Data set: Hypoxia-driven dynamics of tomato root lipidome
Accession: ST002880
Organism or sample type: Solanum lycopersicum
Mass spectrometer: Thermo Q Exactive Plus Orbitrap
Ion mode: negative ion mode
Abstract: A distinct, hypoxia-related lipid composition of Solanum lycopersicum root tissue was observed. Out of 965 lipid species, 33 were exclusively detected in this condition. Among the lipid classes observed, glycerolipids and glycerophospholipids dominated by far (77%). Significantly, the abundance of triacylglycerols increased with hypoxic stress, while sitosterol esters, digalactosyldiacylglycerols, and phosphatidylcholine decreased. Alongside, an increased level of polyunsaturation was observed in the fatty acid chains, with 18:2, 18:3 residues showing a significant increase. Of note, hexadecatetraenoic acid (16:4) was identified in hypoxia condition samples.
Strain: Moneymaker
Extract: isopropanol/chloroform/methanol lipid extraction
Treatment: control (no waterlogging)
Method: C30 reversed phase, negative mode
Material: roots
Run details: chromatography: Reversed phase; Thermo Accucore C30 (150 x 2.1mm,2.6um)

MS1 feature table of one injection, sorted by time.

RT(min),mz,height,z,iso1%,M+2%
18.50,113.9875,5.6e5,-,-,-
18.50,112.9445,1.5e5,-,-,-
18.52,100.9245,2.5e5,-,-,-
18.53,112.9458,1.7e5,-,-,-
18.53,112.9804,1.6e5,-,-,-
18.53,158.9896,1.1e5,-,-,-
18.54,113.9875,5.5e5,-,-,-
18.54,112.9808,1.3e5,-,-,-
18.55,117.9177,2.7e5,-,-,-
18.58,134.8936,2.3e5,-,-,-
18.58,873.6423,1.6e5,1,34,-
18.58,158.9897,1.0e5,-,-,-
18.59,114.9885,1.3e5,-,-,-
18.61,145.0495,2.0e5,-,-,-
18.62,872.6388,2.7e5,-,-,-
18.62,112.9808,1.6e5,-,-,-
18.63,100.9245,2.8e5,-,-,-
18.63,131.9144,2.0e5,-,-,-
18.64,142.9278,4.1e5,-,-,-
18.64,149.9357,4.0e5,-,-,-
18.64,113.0229,2.1e5,-,-,-
18.64,856.6519,9.1e4,1,43,-
18.64,115.9153,6.6e4,-,-,-
18.65,117.9177,2.5e5,-,-,-
18.68,158.9675,6.3e4,-,-,-
18.69,131.9143,2.4e5,-,-,-
18.69,158.9897,1.0e5,-,-,-
18.71,113.0232,2.1e5,-,-,-
18.72,117.9177,2.2e5,-,-,-
18.74,117.0179,8.7e4,-,-,-
18.76,100.9245,2.8e5,-,-,-
18.76,115.8793,6.3e4,-,-,-
18.77,117.9177,2.7e5,-,-,-
18.77,784.5863,2.2e5,1,50,16
18.77,998.7218,7.4e4,-,-,-
18.78,334.8547,7.3e4,-,-,-
18.79,113.9875,5.4e5,-,-,-
18.80,156.9800,4.6e5,-,-,-
18.80,113.0220,1.2e5,-,-,-
18.80,101.9400,1.2e5,-,-,-
18.87,138.0184,1.5e5,-,-,-
18.88,112.9801,1.6e5,-,-,-
18.89,112.9458,1.7e5,-,-,-
18.90,117.9177,2.6e5,-,-,-
18.90,197.9624,8.7e4,-,-,-
18.91,146.9223,1.0e5,-,-,-
18.92,142.9278,4.4e5,-,-,-
18.93,160.9344,8.2e4,-,-,-
18.95,100.9245,2.8e5,-,-,-
18.95,336.8556,9.1e4,-,-,-
18.95,156.8938,6.9e4,-,-,-
18.97,142.9278,4.4e5,-,-,-
18.97,156.9800,4.2e5,-,-,-
18.97,102.9305,8.5e4,-,-,-
18.98,114.9327,2.9e5,-,-,-
18.98,130.9277,1.8e5,-,-,-
18.98,224.8798,1.5e5,-,-,-
18.98,187.8880,7.1e4,-,-,-
18.99,118.9228,5.3e5,-,-,-
18.99,117.9177,2.8e5,-,-,-
19.00,220.8770,2.4e5,-,-,-
19.00,210.9159,1.0e5,-,-,-
19.00,228.9054,9.1e4,-,-,-
19.01,218.8774,1.3e5,-,-,-
19.01,113.9248,4.7e5,-,-,-
19.03,113.0233,1.7e5,-,-,-
19.04,131.9144,2.6e5,-,-,-
19.05,100.9245,3.0e5,-,-,-
19.05,115.9152,7.6e4,-,-,-
19.05,860.6388,7.5e4,1,73,-
19.05,144.9165,6.8e4,-,-,-
19.06,113.9875,5.2e5,-,-,-
19.09,156.9800,4.5e5,-,-,-
19.09,160.8916,6.9e4,-,-,-
19.10,112.9800,1.7e5,-,-,-
19.11,112.9807,1.3e5,-,-,-
19.11,712.6101,7.6e4,1,61,-
19.12,827.5900,7.1e4,1,29,-
19.12,115.9155,6.4e4,-,-,-
19.13,780.5972,1.3e5,1,49,12
19.13,826.5878,7.3e4,-,-,-
19.15,103.0386,1.3e5,-,-,-
19.17,112.9449,1.7e5,-,-,-
19.21,131.9144,2.6e5,-,-,-
19.21,112.9464,1.2e5,-,-,-
19.22,113.0231,1.8e5,-,-,-
19.23,156.9800,4.4e5,-,-,-
19.23,699.5897,6.8e4,1,49,-
19.24,134.9206,1.2e5,-,-,-
19.24,158.9897,1.1e5,-,-,-
19.24,543.4784,7.8e4,1,50,-
19.25,113.9875,5.1e5,-,-,-
19.26,782.5244,7.5e4,1,56,26
19.30,100.9245,2.7e5,1,11,-
19.30,113.9875,5.3e5,-,-,-
19.30,113.0227,1.9e5,-,-,-
19.30,115.9151,6.3e4,-,-,-
19.32,112.9466,7.8e4,-,-,-
19.32,158.9678,6.7e4,-,-,-
19.33,134.8934,4.1e5,-,-,-
19.34,112.9802,1.6e5,-,-,-
19.34,115.9152,7.3e4,-,-,-
19.34,162.0186,7.2e4,-,-,-
19.35,112.9450,1.8e5,-,-,-
19.35,115.8785,7.2e4,-,-,-
19.37,113.9875,5.5e5,-,-,-
19.37,142.9278,4.7e5,-,-,-
19.38,868.6074,2.0e5,1,60,-
19.38,160.9173,2.0e5,-,-,-
19.39,956.6654,7.4e4,1,86,-
19.42,156.9800,5.0e5,-,-,-
19.42,113.9875,5.0e5,-,-,-
19.42,113.0228,2.1e5,-,-,-
19.42,115.9152,6.8e4,-,-,-
19.42,115.9593,6.7e4,-,-,-
19.43,100.9245,2.8e5,-,-,-
19.43,880.6394,7.4e4,-,-,-
19.44,112.9806,1.5e5,-,-,-
19.44,112.9808,1.2e5,-,-,-
19.45,115.9151,6.3e4,-,-,-
19.46,879.6354,1.0e5,-,-,-
19.47,112.9458,1.6e5,-,-,-
19.49,112.9799,1.5e5,-,-,-
19.50,898.6546,8.1e4,1,55,-
19.51,113.9875,5.1e5,-,-,-
19.51,117.9177,2.7e5,-,-,-
19.53,100.9245,2.6e5,-,-,-
19.54,113.0228,1.9e5,-,-,-
19.55,712.6099,1.7e5,1,64,19
19.55,160.9173,1.7e5,-,-,-
19.56,114.9327,2.7e5,-,-,-
19.56,780.5974,2.3e5,1,53,15
19.56,870.6226,2.0e5,1,56,18
19.56,826.5874,1.5e5,1,57,-
19.56,160.8916,6.8e4,-,-,-
19.60,112.9450,1.7e5,-,-,-
19.62,856.6075,5.2e5,1,53,18
19.62,113.0223,2.1e5,-,-,-
19.64,299.9191,7.0e4,-,-,-
19.65,114.9884,1.4e5,-,-,-
19.65,146.9223,1.2e5,-,-,-
19.65,772.5864,1.2e5,1,55,13
19.65,131.0337,9.4e4,-,-,-
19.68,112.9459,1.9e5,-,-,-
19.69,158.9897,1.2e5,-,-,-
19.71,231.9313,2.5e5,-,-,-
19.73,248.9603,2.2e5,1,5,-
19.73,112.9802,1.8e5,-,-,-
19.73,112.9874,1.8e5,-,-,-
19.74,180.9723,8.2e4,-,-,-
19.77,112.9803,1.7e5,-,-,-
19.77,257.9085,1.4e5,-,-,-
19.77,112.9808,1.3e5,-,-,-
19.79,527.4469,2.0e5,1,37,8
19.79,112.9450,1.9e5,-,-,-
19.79,160.8916,6.6e4,-,-,-
19.84,115.8785,6.4e4,-,-,-
19.85,117.9177,2.7e5,-,-,-
19.85,112.9799,1.6e5,-,-,-
19.85,868.6414,6.8e4,-,-,-
19.87,872.6834,1.9e5,1,53,14
19.87,112.9457,1.7e5,-,-,-
19.87,200.8582,1.6e5,-,-,-
19.87,117.9237,9.9e4,-,-,-
19.87,199.8504,8.9e4,-,-,-
19.87,197.9624,7.8e4,-,-,-
19.87,159.8928,7.3e4,-,-,-
19.88,142.9278,4.5e5,1,3,14
19.88,100.9245,2.9e5,-,-,-
19.88,221.8783,1.3e5,-,-,-
19.88,867.6358,8.7e4,-,-,-
19.88,184.8890,7.0e4,-,-,-
19.90,113.0219,8.0e4,-,-,-
19.92,112.9446,1.2e5,-,-,-
19.95,114.9327,2.8e5,-,-,-
19.95,146.9207,2.0e5,-,-,-
19.95,903.6976,1.4e5,-,-,-
19.95,119.9230,6.8e4,-,-,-
19.96,102.9305,7.2e4,-,-,-
19.97,637.5890,8.4e4,1,55,18
19.98,113.9875,5.4e5,-,-,-
19.98,142.9281,3.7e5,-,-,-
19.98,902.6942,2.3e5,-,-,-
20.00,112.9446,1.4e5,-,-,-
20.00,697.6185,8.9e4,-,-,-
20.00,117.9177,2.6e5,-,-,-
20.00,764.6024,2.1e5,1,43,-
20.02,696.6151,1.7e5,-,-,-
20.03,113.9875,5.5e5,-,-,-
20.03,100.9245,2.7e5,-,-,-
20.06,112.9802,1.6e5,-,-,-
20.07,113.9875,5.6e5,-,-,-
20.07,112.9460,1.7e5,-,-,-
20.07,114.9885,1.2e5,-,-,-
20.08,113.0239,1.6e5,-,-,-
20.10,160.9173,2.1e5,-,-,-
20.10,113.0228,2.0e5,-,-,-
20.10,146.9222,9.9e4,1,19,-
20.10,336.8556,6.4e4,-,-,-
20.11,156.9800,4.8e5,1,5,13
